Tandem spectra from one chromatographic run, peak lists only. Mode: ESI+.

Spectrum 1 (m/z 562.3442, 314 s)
177.1076 100%; 133.0805 76%; 239.1456 73%; 287.1467 67%; 283.1729 59%; 195.1184 57%; 327.1999 54%; 243.1194 52%; 331.1737 52%; 371.2271 46%; 545.3184 41%; 199.0926 33%; 375.2008 32%; 221.1346 32%

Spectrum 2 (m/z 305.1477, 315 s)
188.1391 100%; 234.1454 85%; 112.0702 26%; 189.1422 19%; 140.0656 16%; 192.0972 16%; 120.0753 15%; 132.0748 14%; 235.1486 13%; 146.0908 13%; 116.0651 7%; 177.0969 6%; 234.1078 6%; 156.0729 6%

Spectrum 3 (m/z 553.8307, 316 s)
551.3076 100%; 213.1197 83%; 551.2720 76%; 177.1073 68%; 239.1447 62%; 552.2516 59%; 133.0804 54%; 550.2704 47%; 552.3013 47%; 327.2001 41%; 326.2063 36%; 375.2002 36%; 195.1191 35%; 550.2348 35%

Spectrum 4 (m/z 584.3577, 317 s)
177.1075 100%; 133.0805 81%; 239.1456 70%; 283.1732 69%; 287.1469 60%; 327.2002 54%; 195.1187 52%; 243.1196 51%; 371.2271 46%; 331.1741 41%; 221.1347 36%; 415.2537 34%; 567.3310 34%; 375.2011 31%

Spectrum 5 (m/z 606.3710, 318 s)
177.1075 100%; 133.0804 73%; 283.1730 67%; 239.1458 65%; 287.1469 58%; 327.2002 51%; 243.1197 43%; 331.1736 43%; 589.3448 40%; 371.2274 40%; 195.1185 38%; 221.1345 37%; 415.2546 32%; 375.2011 32%

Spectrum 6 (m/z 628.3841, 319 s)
177.1075 100%; 133.0804 73%; 283.1733 58%; 239.1454 58%; 287.1469 50%; 327.1998 43%; 331.1739 42%; 243.1198 39%; 611.3581 34%; 371.2273 33%; 221.1347 33%; 195.1185 31%; 375.2004 31%; 415.2538 26%

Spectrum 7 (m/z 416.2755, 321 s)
204.1191 100%; 186.1082 71%; 185.1604 46%; 303.1897 13%; 205.1225 10%; 130.0444 9%; 187.1115 7%; 187.1399 6%; 186.1637 5%; 183.1445 4%; 213.1562 3%

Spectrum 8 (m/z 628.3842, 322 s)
177.1076 100%; 133.0806 72%; 283.1729 66%; 239.1458 58%; 327.1998 50%; 371.2268 43%; 243.1196 42%; 287.1471 41%; 331.1740 41%; 195.1186 34%; 221.1346 34%; 415.2540 33%; 375.2011 32%; 419.2281 23%

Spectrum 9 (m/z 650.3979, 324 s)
177.1076 100%; 133.0805 71%; 283.1732 59%; 239.1457 55%; 327.1998 53%; 287.1471 42%; 371.2269 40%; 221.1347 39%; 331.1739 37%; 375.2007 32%; 243.1198 31%; 415.2544 29%; 195.1186 29%; 459.2808 27%

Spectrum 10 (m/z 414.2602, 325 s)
204.1190 100%; 183.1447 91%; 186.1082 54%; 185.1604 28%; 317.2059 9%; 205.1232 9%; 269.1828 9%; 130.0441 8%; 184.1481 8%; 220.0938 8%; 140.1377 8%; 187.1403 7%; 251.1373 6%; 303.1887 6%

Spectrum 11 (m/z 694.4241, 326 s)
177.1075 100%; 133.0806 80%; 283.1729 59%; 327.2003 45%; 239.1460 39%; 221.1349 36%; 371.2270 34%; 287.1467 33%; 375.2008 30%; 331.1743 28%; 243.1200 24%; 419.2280 23%; 415.2540 22%; 677.3969 20%

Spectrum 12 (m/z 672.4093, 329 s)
177.1075 100%; 133.0806 85%; 327.1998 67%; 239.1458 55%; 283.1732 48%; 371.2265 41%; 287.1467 40%; 221.1349 40%; 375.2003 35%; 415.2536 32%; 331.1746 31%; 195.1184 28%; 419.2278 27%; 463.2544 24%

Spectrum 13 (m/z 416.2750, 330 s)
204.1188 100%; 186.1081 87%; 185.1602 62%; 197.1245 18%; 187.1118 11%; 130.0437 11%; 274.9142 11%; 205.1224 10%; 317.2062 9%; 223.1407 9%; 241.1522 8%; 186.1635 7%; 249.1236 7%; 183.1444 7%

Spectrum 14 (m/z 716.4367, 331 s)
177.1077 100%; 133.0805 74%; 327.2002 53%; 283.1730 50%; 221.1344 49%; 239.1454 45%; 371.2270 39%; 287.1472 34%; 415.2534 31%; 243.1194 31%; 331.1743 30%; 419.2281 30%; 375.2017 28%; 459.2811 27%

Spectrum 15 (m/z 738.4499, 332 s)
177.1075 100%; 133.0804 75%; 283.1734 52%; 327.2006 46%; 371.2270 44%; 239.1463 38%; 221.1347 37%; 331.1731 35%; 415.2545 33%; 287.1463 32%; 375.2010 30%; 459.2809 28%; 419.2283 27%; 243.1198 25%

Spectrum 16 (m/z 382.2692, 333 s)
140.0654 100%; 172.1289 26%; 112.0703 17%; 269.1837 16%; 141.0680 9%; 225.1563 6%; 237.0843 6%; 183.1443 5%; 325.1169 5%; 140.1380 5%; 201.0633 4%; 270.1879 3%

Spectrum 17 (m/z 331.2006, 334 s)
234.1457 100%; 188.1392 68%; 235.1490 15%; 189.1426 10%; 132.0752 4%; 120.0759 4%

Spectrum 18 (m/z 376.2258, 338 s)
172.1107 100%; 217.1333 91%; 211.1040 19%; 169.0931 18%; 120.0762 16%; 285.1327 13%; 173.1159 12%; 218.1359 11%; 188.1598 10%; 222.1197 9%; 261.1210 7%; 174.1442 7%; 194.1141 7%; 217.0686 7%

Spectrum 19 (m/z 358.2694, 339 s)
185.1602 100%; 267.1675 68%; 206.1158 64%; 188.1609 59%; 198.0623 51%; 146.1125 50%; 182.0763 45%; 189.0908 39%; 216.0973 38%; 214.0573 34%; 196.0928 33%; 187.1397 33%; 129.0962 32%; 341.1223 31%

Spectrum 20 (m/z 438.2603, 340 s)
279.1326 100%; 309.0851 65%; 173.1245 21%; 280.1355 19%; 291.0746 16%; 172.1285 14%; 180.0978 14%; 275.1368 13%; 164.0657 12%; 229.1514 12%; 277.1520 12%; 310.0887 12%; 281.0890 11%; 238.1415 11%

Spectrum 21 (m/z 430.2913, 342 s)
204.1192 100%; 186.1085 62%; 199.1760 44%; 213.1194 35%; 317.2065 12%; 169.1286 12%; 285.1943 12%; 205.1225 11%; 172.1281 10%; 257.1463 10%; 138.1226 9%; 216.0986 9%; 227.1716 8%; 239.1353 8%

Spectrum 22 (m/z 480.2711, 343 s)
215.1355 100%; 247.1044 79%; 238.1406 70%; 445.2350 59%; 221.1145 52%; 224.0881 34%; 305.1490 29%; 136.0701 29%; 318.1800 29%; 349.1750 28%; 239.1393 24%; 196.0925 23%; 243.1326 21%; 369.1798 20%

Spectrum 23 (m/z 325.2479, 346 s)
168.0972 100%; 154.1175 81%; 180.9400 17%; 171.1446 16%; 198.9497 15%; 170.1130 14%; 179.0765 13%; 150.0856 11%; 155.1216 9%; 126.0492 9%; 299.1373 9%; 194.1145 8%; 178.0817 7%; 169.0989 7%

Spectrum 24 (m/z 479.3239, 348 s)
269.1839 100%; 172.1286 45%; 270.1873 15%; 211.1405 10%; 183.1447 10%; 173.1319 3%

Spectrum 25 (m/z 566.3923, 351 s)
269.1837 100%; 172.1284 24%; 270.1867 16%; 199.1400 11%; 171.1446 4%; 197.1240 3%

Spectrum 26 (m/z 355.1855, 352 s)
196.0925 100%; 166.0818 28%; 178.0815 28%; 206.0769 21%; 154.0809 13%; 224.0882 10%; 194.1136 9%; 181.1294 9%; 140.1376 8%; 197.0962 8%; 168.0963 6%; 150.0861 6%; 194.0771 5%; 337.1745 5%

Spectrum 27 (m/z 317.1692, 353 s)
120.0756 100%; 289.1889 74%; 128.1020 58%; 162.0853 40%; 220.1290 38%; 200.1027 38%; 159.1077 36%; 217.0918 35%; 184.1073 35%; 156.0961 34%; 154.0813 33%; 152.0657 33%; 256.2606 32%; 188.0672 31%

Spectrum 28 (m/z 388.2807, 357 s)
172.1284 100%; 187.1399 40%; 196.0934 25%; 210.0733 25%; 120.0759 24%; 174.1434 20%; 219.1455 18%; 333.1589 18%; 149.0186 17%; 179.0768 17%; 173.1303 16%; 172.1102 14%; 209.1604 14%; 166.0814 13%

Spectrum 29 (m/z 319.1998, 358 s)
120.0756 100%; 222.1454 41%; 166.0809 23%; 205.0671 20%; 160.0455 17%; 178.0566 16%; 188.0408 13%; 121.0787 12%; 223.1468 11%; 199.1187 9%; 206.0514 8%; 131.0430 7%; 176.1027 5%; 208.0956 5%

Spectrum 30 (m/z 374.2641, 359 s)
159.1078 100%; 171.1449 70%; 174.1443 68%; 188.1599 38%; 184.0925 31%; 232.0936 21%; 214.0569 17%; 208.8979 16%; 182.0768 16%; 236.9048 16%; 226.9088 12%; 198.0616 11%; 168.0967 9%; 355.1402 9%

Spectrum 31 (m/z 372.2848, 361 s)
171.1446 100%; 174.1443 76%; 214.0573 69%; 198.0618 45%; 159.1078 39%; 355.1403 36%; 180.0974 34%; 210.0728 28%; 154.1539 22%; 188.1599 22%; 232.0680 18%; 200.1605 18%; 242.0527 16%; 188.0670 16%

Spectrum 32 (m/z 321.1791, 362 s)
120.0756 100%; 162.0866 21%; 121.0794 11%; 182.0918 8%; 128.1008 5%; 159.1080 5%; 164.1011 5%; 170.0919 5%; 166.0826 4%; 188.0681 4%; 154.1174 4%; 226.0811 4%; 204.0987 3%; 148.0702 3%

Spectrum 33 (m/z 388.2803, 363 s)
140.1381 100%; 196.0920 68%; 149.0179 64%; 188.1391 63%; 193.0927 62%; 179.0778 62%; 227.1711 55%; 166.0814 54%; 188.1619 54%; 173.1239 51%; 140.0654 42%; 188.0667 42%; 170.0766 40%; 128.1014 39%

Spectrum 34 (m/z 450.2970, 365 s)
238.1406 100%; 185.1603 63%; 221.1135 46%; 136.0703 33%; 239.1440 13%; 165.0500 13%; 222.1165 7%; 179.1024 6%; 182.0769 6%; 213.1558 6%; 186.1640 6%; 201.1192 5%; 222.1451 5%

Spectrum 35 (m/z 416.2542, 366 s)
172.1284 100%; 217.1298 63%; 183.1444 40%; 319.2002 27%; 222.1448 18%; 206.1158 18%; 257.1462 17%; 173.1308 16%; 140.1375 15%; 255.1675 14%; 269.1839 14%; 309.1589 13%; 180.0966 12%; 120.0764 12%

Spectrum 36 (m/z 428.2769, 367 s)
413.2282 100%; 428.2752 92%; 394.1957 67%; 426.2025 45%; 426.2584 44%; 267.1686 42%; 283.1986 42%; 425.2007 35%; 411.2971 33%; 242.1465 32%; 311.1937 32%; 204.1188 30%; 267.1309 28%; 188.1603 25%

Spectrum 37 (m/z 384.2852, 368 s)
183.1445 100%; 190.0821 33%; 174.1444 32%; 184.1478 14%; 190.1550 12%; 308.1992 10%; 211.1404 8%; 381.1808 8%; 287.2307 6%; 191.0852 5%; 175.1473 4%; 185.1597 4%; 196.0932 4%; 173.1237 4%

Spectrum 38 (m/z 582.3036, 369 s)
427.1504 100%; 364.1855 68%; 299.1586 66%; 409.1396 56%; 568.2322 36%; 238.1407 23%; 428.1533 21%; 205.0926 21%; 283.1270 19%; 327.1539 17%; 213.1191 17%; 309.1213 17%; 329.1114 17%; 468.2136 17%

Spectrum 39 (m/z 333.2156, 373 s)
234.1454 100%; 188.1392 75%; 235.1490 16%; 174.1236 11%; 220.1298 10%; 189.1424 9%; 120.0756 5%; 132.0753 4%; 140.1379 3%

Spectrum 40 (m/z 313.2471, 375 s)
200.1605 100%; 154.1540 64%; 201.1631 15%; 155.1569 8%; 154.0809 4%; 172.1275 3%

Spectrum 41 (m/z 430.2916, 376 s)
215.1346 100%; 154.1542 67%; 188.1597 39%; 197.1233 37%; 164.0655 33%; 253.2248 27%; 318.1450 26%; 287.2087 24%; 170.1128 18%; 309.0859 18%; 323.1035 16%; 216.1390 16%; 140.1384 14%; 291.0739 13%

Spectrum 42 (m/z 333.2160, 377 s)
234.1453 100%; 188.1392 95%; 293.1693 15%; 120.0770 11%; 235.1493 10%; 220.0916 8%; 166.8963 8%; 189.1426 8%; 259.0815 6%; 177.0958 5%; 168.0954 5%; 233.1224 5%; 181.0716 5%; 220.1284 4%

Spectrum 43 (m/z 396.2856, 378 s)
299.2309 100%; 250.1409 63%; 138.1223 60%; 154.1536 42%; 237.1929 38%; 251.2085 27%; 285.2156 25%; 396.2867 24%; 140.1379 24%; 204.1343 21%; 253.2245 20%; 300.2346 16%; 188.1598 14%; 251.1436 11%

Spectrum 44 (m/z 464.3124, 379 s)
238.1404 100%; 199.1770 53%; 136.0702 46%; 221.1130 39%; 237.0832 28%; 333.1432 28%; 215.1347 24%; 184.0924 24%; 293.1466 20%; 239.1431 20%; 311.1587 17%; 222.1446 16%; 445.2545 16%; 301.2097 15%

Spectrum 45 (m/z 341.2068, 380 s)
182.1132 100%; 114.0490 18%; 183.1173 14%; 310.1150 13%; 226.0819 11%; 155.1013 10%; 180.0981 7%; 178.1176 7%; 204.9319 7%; 126.0501 7%; 138.0493 6%; 264.1123 6%; 164.1021 6%; 217.9524 6%

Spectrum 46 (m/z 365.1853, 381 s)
268.1310 100%; 222.1239 43%; 248.1042 37%; 200.1609 20%; 362.1746 17%; 269.1342 17%; 130.0596 9%; 249.1088 7%; 223.1282 7%; 154.1548 6%; 363.1794 6%; 215.1239 4%; 201.0626 4%; 205.0964 4%

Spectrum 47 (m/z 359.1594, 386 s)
166.0814 100%; 248.1036 32%; 167.0844 15%; 359.1585 11%; 200.1600 8%; 196.0930 7%; 215.1162 6%; 313.1526 5%; 216.0988 5%; 249.1096 5%; 214.1390 5%; 262.1067 4%; 315.1841 4%; 277.1316 4%

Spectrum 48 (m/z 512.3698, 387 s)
171.1444 100%; 154.1177 55%; 323.2312 20%; 325.2472 16%; 341.2422 12%; 172.1474 9%; 305.2198 7%; 324.2332 5%; 308.2188 4%; 306.2046 4%; 326.2494 4%; 387.1671 3%; 155.1207 3%; 307.2350 3%

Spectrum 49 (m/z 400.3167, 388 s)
199.1766 100%; 234.1453 88%; 174.1442 83%; 183.1447 47%; 188.1393 32%; 235.1486 22%; 188.1600 21%; 287.2298 20%; 200.1800 13%; 175.1476 10%; 227.1718 8%; 185.1599 8%; 154.1531 6%; 232.1106 6%

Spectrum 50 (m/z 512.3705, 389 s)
171.1447 100%; 154.1178 51%; 323.2317 21%; 325.2466 18%; 172.1475 11%; 341.2424 11%; 305.2211 8%; 155.1211 7%; 326.2510 4%; 172.1303 4%; 387.1636 4%; 215.9736 4%; 306.2044 4%; 324.2314 3%

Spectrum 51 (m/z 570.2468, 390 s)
411.1561 100%; 348.1909 54%; 393.1459 45%; 552.2367 30%; 351.1335 27%; 219.0605 21%; 553.2399 20%; 452.2174 19%; 313.1167 16%; 509.2203 16%; 349.1950 16%; 412.1582 14%; 426.2040 13%; 409.2009 12%

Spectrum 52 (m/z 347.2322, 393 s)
234.1453 100%; 188.1391 58%; 235.1487 17%; 189.1423 9%; 204.9324 7%; 194.9367 4%; 176.9258 4%; 154.1537 3%; 203.1134 3%

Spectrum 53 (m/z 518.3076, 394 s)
257.1462 100%; 267.1308 86%; 285.1425 84%; 272.1753 80%; 265.1155 77%; 188.1608 69%; 237.1197 64%; 191.1146 52%; 347.2273 52%; 295.1248 51%; 261.1215 50%; 329.1441 49%; 215.1353 47%; 359.1652 46%

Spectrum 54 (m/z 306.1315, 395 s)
204.9319 100%; 194.9364 93%; 132.9347 65%; 228.0982 51%; 176.9261 51%; 148.9299 34%; 158.9257 32%; 130.9184 31%; 208.0934 26%; 166.9407 23%; 186.0872 22%; 200.1026 17%; 217.9533 16%; 158.0903 15%

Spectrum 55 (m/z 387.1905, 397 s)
239.2091 100%; 140.1380 82%; 279.1318 71%; 149.0181 60%; 179.0760 51%; 188.1384 27%; 141.1413 24%; 194.1133 22%; 240.2125 21%; 261.1198 21%; 306.2757 19%; 196.0939 17%; 308.2956 17%; 182.0924 17%

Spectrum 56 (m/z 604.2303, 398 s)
411.1548 100%; 382.1762 71%; 586.2211 37%; 393.1443 35%; 412.1593 26%; 313.1164 25%; 351.1336 25%; 486.2038 21%; 293.1258 18%; 587.2216 17%; 544.2102 10%; 434.1713 10%; 189.0975 10%; 394.1472 9%

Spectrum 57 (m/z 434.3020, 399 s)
222.1468 100%; 120.0759 60%; 185.1593 53%; 275.1388 52%; 190.1181 52%; 137.1015 42%; 279.1683 42%; 277.1192 31%; 166.0803 30%; 277.1522 28%; 275.1718 27%; 184.0140 25%; 194.1106 24%; 242.1528 23%

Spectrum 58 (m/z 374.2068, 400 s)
216.0988 100%; 194.1136 70%; 165.1340 62%; 182.1130 56%; 226.1400 48%; 180.0975 46%; 212.1243 41%; 309.0865 31%; 347.1966 27%; 138.0490 22%; 184.0910 20%; 126.1220 17%; 259.1032 17%; 186.0880 15%

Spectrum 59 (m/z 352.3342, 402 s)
194.0769 100%; 194.1131 39%; 196.1289 30%; 192.0977 29%; 164.1026 21%; 280.2634 19%; 350.2284 19%; 227.1972 17%; 166.0807 15%; 182.0896 14%; 170.1108 14%; 154.1167 13%; 208.1299 13%; 236.1508 12%

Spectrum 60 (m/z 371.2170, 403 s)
226.1404 100%; 337.1745 99%; 339.1907 45%; 212.1251 38%; 371.2163 35%; 227.1236 26%; 338.1784 23%; 369.1771 23%; 323.1241 21%; 227.1437 19%; 325.2097 18%; 194.1126 18%; 200.1614 18%; 170.1130 17%

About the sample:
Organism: Aspergillus niger
MS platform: impact II
Study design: Aspergillus niger ATCC 1015 was grown in three different media (YPD, AF6 and EG:JM) to compare its metabolite profiles.
Sample: medium: YPD; strain: ATCC 1015
Title: Aspergillus niger ATCC 1015 in different media
